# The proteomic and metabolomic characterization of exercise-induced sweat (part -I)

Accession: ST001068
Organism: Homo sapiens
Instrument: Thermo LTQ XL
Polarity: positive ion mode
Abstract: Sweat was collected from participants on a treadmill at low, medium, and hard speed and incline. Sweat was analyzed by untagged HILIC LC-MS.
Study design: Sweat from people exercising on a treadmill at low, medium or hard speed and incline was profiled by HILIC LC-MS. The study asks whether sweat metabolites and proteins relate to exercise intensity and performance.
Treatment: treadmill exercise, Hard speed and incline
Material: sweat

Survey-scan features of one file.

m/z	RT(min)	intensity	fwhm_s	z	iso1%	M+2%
158.964	4.57	1.2e7	20	-	-	-
362.926	4.57	3.4e6	19	-	-	-
64.008	4.57	4.8e5	1	-	-	-
64.004	4.57	2.1e5	3	-	-	-
226.951	4.58	1.5e7	20	1	4	-
65.013	4.58	4.3e5	18	-	-	-
78.031	4.58	1.6e5	11	-	-	-
199.990	4.58	2.1e5	18	-	-	-
64.028	4.59	1.5e5	1	-	-	-
105.042	4.60	2.3e7	19	-	-	-
295.942	4.61	2.2e5	9	-	-	-
106.039	4.62	2.0e5	4	-	-	-
64.016	4.62	1.1e8	21	-	-	-
430.913	4.62	1.7e6	17	-	-	-
498.900	4.62	8.2e5	17	-	-	-
186.878	4.64	1.9e5	2	-	-	-
294.939	4.65	4.0e6	19	-	-	-
65.019	4.65	2.5e6	21	-	-	-
106.039	4.65	1.9e5	1	-	-	-
64.021	4.65	9.1e5	2	-	-	-
132.003	4.66	2.1e6	12	-	-	-
106.045	4.66	1.0e6	18	-	-	-
90.976	4.68	8.4e6	17	-	-	-
136.982	4.68	3.6e5	1	-	-	-
159.967	4.68	3.6e5	10	-	-	-
64.025	4.69	2.0e5	5	-	-	-
186.872	4.69	1.8e5	2	-	-	-
106.039	4.70	1.9e5	7	-	-	-
228.956	4.73	1.9e5	13	-	-	-
64.009	4.74	3.8e5	5	-	-	-
186.878	4.74	2.0e5	3	-	-	-
228.955	4.76	1.7e5	5	-	-	-
116.070	4.76	1.4e5	7	-	-	-
64.011	4.79	7.9e5	2	-	-	-
116.070	4.80	1.5e5	3	-	-	-
64.023	4.81	2.0e5	3	-	-	-
74.060	4.86	1.6e5	2	-	-	-
64.020	4.88	4.5e5	2	-	-	-
124.100	4.94	1.3e5	4	-	-	-
186.879	4.94	1.6e5	1	-	-	-
81.988	4.95	1.6e5	22	-	-	-
74.060	4.97	1.4e5	5	-	-	-
186.878	5.00	1.8e5	2	-	-	-
139.119	5.18	2.4e5	16	-	-	-
81.988	5.22	1.7e5	5	-	-	-
87.091	5.24	1.4e5	8	-	-	-
120.065	5.26	2.5e5	7	-	-	-
162.112	5.40	3.4e5	7	-	-	-
134.019	5.44	1.6e5	4	-	-	-
90.055	5.46	3.4e6	4	-	-	-
94.062	5.46	1.2e6	4	-	-	-
81.988	5.46	1.6e5	13	-	-	-
409.149	5.47	1.4e5	3	-	-	-
112.087	5.47	1.6e5	6	-	-	-
186.885	5.70	1.6e5	2	-	-	-
132.077	5.75	3.4e5	3	-	-	-
150.013	5.75	3.2e5	7	-	-	-
186.877	5.75	1.4e5	2	-	-	-
106.050	5.75	1.2e6	4	-	-	-
133.061	5.77	3.8e5	3	-	-	-
177.024	5.77	1.4e5	1	-	-	-
247.140	5.87	2.8e5	3	-	-	-
65.019	5.91	1.8e5	10	-	-	-
79.043	5.92	1.5e5	1	-	-	-
76.039	5.92	7.6e5	3	-	-	-
226.952	5.93	1.4e5	3	-	-	-
186.887	5.94	1.7e5	2	-	-	-
186.870	5.97	1.7e5	2	-	-	-
75.100	5.99	1.5e5	4	-	-	-
124.086	5.99	1.4e5	6	-	-	-
226.952	6.00	1.4e5	1	-	-	-
186.880	6.02	1.6e5	3	-	-	-
139.118	6.03	1.4e5	3	-	-	-
267.107	6.05	2.5e5	2	-	-	-
186.875	6.07	1.7e5	2	-	-	-
75.100	6.10	1.9e5	10	-	-	-
186.866	6.13	1.5e5	1	-	-	-
217.104	6.14	1.4e5	1	-	-	-
75.100	6.22	1.4e5	6	-	-	-
159.076	6.31	1.8e6	2	-	-	-
176.103	6.31	1.1e7	2	1	6	-
198.085	6.31	6.4e5	2	-	-	-
351.197	6.31	1.9e5	2	-	-	-
186.879	6.32	1.9e5	6	-	-	-
116.070	6.34	2.3e5	11	-	-	-
75.100	6.38	1.5e5	8	-	-	-
72.081	6.41	2.1e5	10	-	-	-
130.050	6.43	2.2e5	1	-	-	-
148.060	6.44	2.7e6	2	1	6	-
154.074	6.44	3.6e6	2	-	-	-
136.063	6.44	2.0e5	1	-	-	-
153.071	6.44	1.5e5	1	-	-	-
72.081	6.45	1.7e5	4	-	-	-
87.091	6.46	2.2e5	1	-	-	-
139.119	6.46	1.9e5	43	-	-	-
156.076	6.51	6.0e6	4	1	8	-
110.071	6.51	2.4e5	4	-	-	-
165.088	6.51	2.8e6	4	-	-	-
124.087	6.56	1.3e5	2	-	-	-
186.862	6.58	1.6e5	1	-	-	-
139.055	6.59	4.5e5	2	-	-	-
134.044	6.59	3.2e5	2	-	-	-
72.081	6.60	1.7e5	11	-	-	-
86.096	6.62	1.3e5	2	-	-	-
217.105	6.65	1.4e5	3	-	-	-
249.108	6.69	2.6e5	1	-	-	-
124.087	6.69	1.4e5	1	-	-	-
186.865	6.71	1.7e5	1	-	-	-
86.096	6.72	1.9e5	6	-	-	-
124.086	6.72	1.4e5	2	-	-	-
186.884	6.73	2.0e5	2	-	-	-
186.864	6.76	1.7e5	1	-	-	-
83.060	6.76	1.5e5	1	-	-	-
72.081	6.77	1.9e5	3	-	-	-
205.081	6.80	2.9e5	2	-	-	-
235.092	6.83	2.3e5	2	-	-	-
139.118	6.83	1.5e5	2	-	-	-
86.096	6.84	1.4e5	3	-	-	-
139.118	6.85	1.5e5	1	-	-	-
72.080	6.85	1.7e5	5	-	-	-
90.091	6.87	2.2e5	19	-	-	-
139.119	6.91	1.4e5	4	-	-	-
186.878	6.92	1.6e5	2	-	-	-
119.118	6.98	2.7e5	4	-	-	-
86.096	6.99	1.6e5	9	-	-	-
124.086	7.00	1.7e5	18	-	-	-
72.080	7.01	1.4e5	5	-	-	-
139.119	7.01	1.5e5	5	-	-	-
75.100	7.07	2.2e5	25	-	-	-
116.070	7.10	2.4e5	38	-	-	-
72.081	7.13	1.8e5	8	-	-	-
186.874	7.13	1.6e5	2	-	-	-
139.119	7.15	1.8e5	4	-	-	-
124.086	7.16	1.4e5	4	-	-	-
86.096	7.18	1.5e5	7	-	-	-
186.868	7.18	1.6e5	2	-	-	-
359.236	7.20	1.7e5	2	-	-	-
175.119	7.21	3.9e6	3	1	7	-
185.127	7.21	6.9e6	3	-	-	-
249.045	7.21	1.2e6	3	-	-	-
184.122	7.21	2.4e5	2	-	-	-
79.989	7.23	7.4e5	63	-	-	-
86.096	7.23	1.8e5	9	-	-	-
124.086	7.26	1.3e5	2	-	-	-
139.118	7.29	1.4e5	1	-	-	-
72.081	7.31	1.8e5	10	-	-	-
124.087	7.32	1.6e5	4	-	-	-
84.081	7.35	1.4e5	2	-	-	-
185.127	7.35	5.0e5	3	-	-	-
130.086	7.35	2.4e5	2	-	-	-
154.124	7.36	2.7e5	2	-	-	-
155.127	7.36	6.5e6	3	-	-	-
147.113	7.36	2.2e6	3	-	-	-
137.103	7.36	4.8e5	3	-	-	-
87.091	7.38	1.9e5	9	-	-	-
86.096	7.40	1.4e5	5	-	-	-
156.076	7.42	2.0e5	3	-	-	-
133.097	7.43	2.7e6	3	-	-	-
285.119	7.43	3.8e5	2	-	-	-
116.070	7.43	5.6e5	3	-	-	-
115.086	7.44	4.6e5	5	-	-	-
186.879	7.45	1.8e5	1	-	-	-
75.100	7.53	1.9e5	10	-	-	-
139.119	7.53	1.7e5	5	-	-	-
212.148	7.53	1.6e5	3	-	-	-
155.127	7.56	1.3e5	3	-	-	-
72.081	7.57	1.7e5	5	-	-	-
86.096	7.57	1.7e5	3	-	-	-
87.091	7.58	2.0e5	7	-	-	-
124.087	7.61	1.6e5	6	-	-	-
186.874	7.63	2.0e5	3	-	-	-
72.081	7.66	1.5e5	2	-	-	-
73.076	7.67	1.9e5	3	-	-	-
115.086	7.67	1.6e5	3	-	-	-
186.880	7.70	2.0e5	4	-	-	-
72.081	7.70	1.4e5	3	-	-	-
87.091	7.74	1.8e5	7	-	-	-
86.096	7.74	1.4e5	2	-	-	-
116.070	7.74	2.3e5	8	-	-	-
72.081	7.78	1.4e5	9	-	-	-
186.871	7.87	2.0e5	2	-	-	-
212.150	7.88	1.5e5	2	-	-	-
75.100	7.90	2.0e5	16	-	-	-
72.080	7.93	2.0e5	3	-	-	-
75.099	7.93	1.6e5	1	-	-	-
186.878	7.93	1.8e5	1	-	-	-
86.096	7.94	1.9e5	13	-	-	-
83.060	7.95	1.4e5	1	-	-	-
116.070	7.95	2.6e5	9	-	-	-
75.100	7.96	1.9e5	9	-	-	-
186.877	7.97	1.7e5	3	-	-	-
87.091	7.98	2.0e5	11	-	-	-
72.081	8.04	1.6e5	9	-	-	-
87.091	8.05	2.1e5	6	-	-	-
186.883	8.08	2.1e5	1	-	-	-
124.086	8.15	1.9e5	1	-	-	-
73.076	8.17	2.0e5	1	-	-	-
72.081	8.17	1.5e5	4	-	-	-
86.096	8.18	1.8e5	10	-	-	-
75.100	8.20	2.2e5	8	-	-	-
